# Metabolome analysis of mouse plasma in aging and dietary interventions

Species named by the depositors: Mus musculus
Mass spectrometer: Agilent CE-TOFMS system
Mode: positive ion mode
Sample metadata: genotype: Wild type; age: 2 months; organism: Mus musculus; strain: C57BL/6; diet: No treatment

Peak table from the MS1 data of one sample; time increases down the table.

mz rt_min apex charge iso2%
66.211 24.17 9.0e3 - -
66.535 24.17 5.4e3 - -
66.813 24.17 3.6e3 - -
116.996 24.18 5.8e3 - -
66.465 24.18 5.6e3 - -
66.606 24.18 4.6e3 - -
84.959 24.18 2.9e3 - -
55.037 24.20 1.1e4 - -
67.219 24.25 3.0e3 - -
67.266 24.26 2.8e3 - -
68.019 24.27 3.9e3 - -
83.149 24.27 2.8e3 - -
84.962 24.30 2.6e3 - -
68.071 24.31 2.6e3 - -
116.996 24.35 4.9e3 - -
64.980 24.35 2.8e3 - -
64.019 24.35 2.8e3 - -
69.056 24.36 8.1e3 - -
107.069 24.36 4.3e3 - -
66.908 24.38 3.6e3 - -
385.291 24.38 2.7e3 - -
425.213 24.41 6.6e3 - -
197.229 24.41 2.5e3 - -
68.019 24.45 3.8e3 - -
66.324 24.46 6.8e3 - -
297.239 24.47 2.9e3 - -
107.072 24.48 3.9e3 - -
369.301 24.49 4.7e3 - -
66.903 24.49 3.5e3 - -
66.634 24.50 4.5e3 - -
66.029 24.54 8.8e3 - -
66.757 24.54 3.9e3 - -
87.081 24.54 2.7e3 - -
66.267 24.55 7.4e3 - -
116.986 24.55 5.2e3 - -
68.022 24.55 3.8e3 - -
66.230 24.56 8.2e3 - -
116.996 24.56 5.1e3 - -
66.870 24.56 3.4e3 - -
93.052 24.56 3.1e3 - -
66.889 24.57 3.3e3 - -
64.016 24.57 2.9e3 - -
66.024 24.58 9.5e3 - -
425.219 24.58 6.9e3 - -
65.986 24.61 9.3e3 - -
64.020 24.63 2.9e3 - -
425.213 24.64 6.2e3 1 -
67.021 24.64 3.4e3 - -
162.991 24.66 5.5e3 - -
66.578 24.66 4.7e3 - -
162.995 24.67 4.3e3 - -
83.149 24.68 2.7e3 - -
66.691 24.70 4.2e3 - -
64.017 24.73 3.4e3 - -
147.041 24.73 2.6e3 - -
297.239 24.75 3.2e3 - -
66.258 24.78 8.0e3 - -
162.991 24.78 5.8e3 - -
135.023 24.78 3.5e3 - -
84.963 24.78 3.2e3 - -
164.984 24.79 2.7e3 - -
135.027 24.80 3.1e3 - -
97.171 24.81 5.1e3 - -
182.033 24.83 3.4e3 - -
107.073 24.84 3.4e3 - -
66.503 24.86 5.3e3 - -
66.024 24.89 9.0e3 - -
297.245 24.89 2.5e3 - -
65.930 24.90 9.8e3 - -
68.018 24.90 4.3e3 - -
66.865 24.90 3.6e3 - -
67.209 24.94 3.1e3 - -
64.980 24.94 2.7e3 - -
165.014 24.97 2.6e3 - -
68.997 24.98 5.6e3 - -
68.017 25.00 3.9e3 - -
66.540 25.03 5.1e3 - -
66.945 25.03 3.2e3 - -
135.023 25.03 3.0e3 - -
116.991 25.04 5.7e3 - -
66.319 25.06 6.9e3 - -
182.033 25.07 3.2e3 - -
64.020 25.07 3.1e3 - -
107.069 25.08 4.0e3 - -
67.162 25.08 3.5e3 - -
67.186 25.08 3.3e3 - -
87.080 25.10 2.8e3 - -
425.219 25.11 6.2e3 - -
93.052 25.11 3.0e3 - -
84.962 25.14 3.4e3 - -
116.991 25.15 6.2e3 - -
68.021 25.15 4.4e3 - -
385.298 25.15 2.5e3 - -
64.016 25.16 3.5e3 - -
182.038 25.16 3.2e3 - -
65.977 25.19 9.1e3 - -
425.213 25.19 6.8e3 - -
66.653 25.19 4.4e3 - -
67.026 25.20 3.4e3 - -
66.361 25.21 6.5e3 - -
